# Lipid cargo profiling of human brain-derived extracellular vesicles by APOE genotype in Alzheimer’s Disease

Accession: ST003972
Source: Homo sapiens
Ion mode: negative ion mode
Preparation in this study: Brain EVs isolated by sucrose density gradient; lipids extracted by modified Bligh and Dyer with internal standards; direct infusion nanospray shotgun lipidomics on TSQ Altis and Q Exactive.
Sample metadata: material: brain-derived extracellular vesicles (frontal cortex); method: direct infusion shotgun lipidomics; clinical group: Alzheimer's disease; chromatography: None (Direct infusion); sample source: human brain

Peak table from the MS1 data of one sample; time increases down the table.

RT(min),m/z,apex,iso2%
3.71,765.528,8.2e4,-
3.71,752.560,7.5e4,-
3.71,690.364,7.3e4,-
3.72,731.489,8.7e4,-
3.72,872.641,8.5e4,-
3.72,867.523,7.9e4,-
3.72,627.533,7.1e4,-
3.72,883.519,7.0e4,-
3.74,916.620,8.0e4,-
3.74,657.580,8.0e4,-
3.74,653.493,7.8e4,-
3.74,866.660,7.6e4,-
3.75,889.583,8.6e4,-
3.75,859.628,8.3e4,-
3.75,668.577,8.2e4,-
3.75,627.477,7.7e4,-
3.75,603.477,7.0e4,-
3.75,654.949,7.0e4,-
3.75,912.568,6.9e4,-
3.76,729.528,8.1e4,-
3.76,704.379,7.3e4,-
3.77,674.269,8.3e4,-
3.77,827.565,7.3e4,-
3.77,818.551,7.1e4,-
3.78,811.570,8.1e4,-
3.78,812.509,6.7e4,-
3.79,575.948,7.8e4,-
3.80,788.584,8.7e4,-
3.80,886.943,6.9e4,-
3.81,758.937,8.6e4,-
3.81,937.943,8.5e4,-
3.81,879.672,8.2e4,-
3.83,584.953,8.2e4,-
3.83,830.594,7.0e4,-
3.83,965.562,5.9e4,-
3.84,731.489,8.7e4,-
3.84,791.541,8.7e4,-
3.84,782.570,8.4e4,-
3.84,851.564,6.9e4,-
3.84,847.664,6.6e4,-
3.84,662.368,6.1e4,-
3.85,652.384,7.9e4,-
3.85,715.493,7.8e4,-
3.85,872.567,7.7e4,-
3.85,860.531,6.9e4,-
3.85,793.439,6.9e4,-
3.85,898.546,6.2e4,-
3.88,692.379,6.5e4,-
3.89,617.948,7.3e4,-
3.89,664.384,6.9e4,-
3.91,776.524,7.2e4,-
3.91,618.342,6.5e4,-
3.92,683.503,5.9e4,-
3.93,676.384,7.7e4,-
3.93,870.624,6.7e4,-
3.93,718.395,6.3e4,-
3.94,584.953,6.7e4,-
3.95,608.954,8.1e4,-
3.95,637.356,7.2e4,-
3.95,660.555,7.0e4,-
3.95,801.513,6.2e4,-
3.95,859.629,5.6e4,-
3.95,700.989,5.5e4,-
3.96,622.337,7.6e4,-
3.96,558.314,5.8e4,-
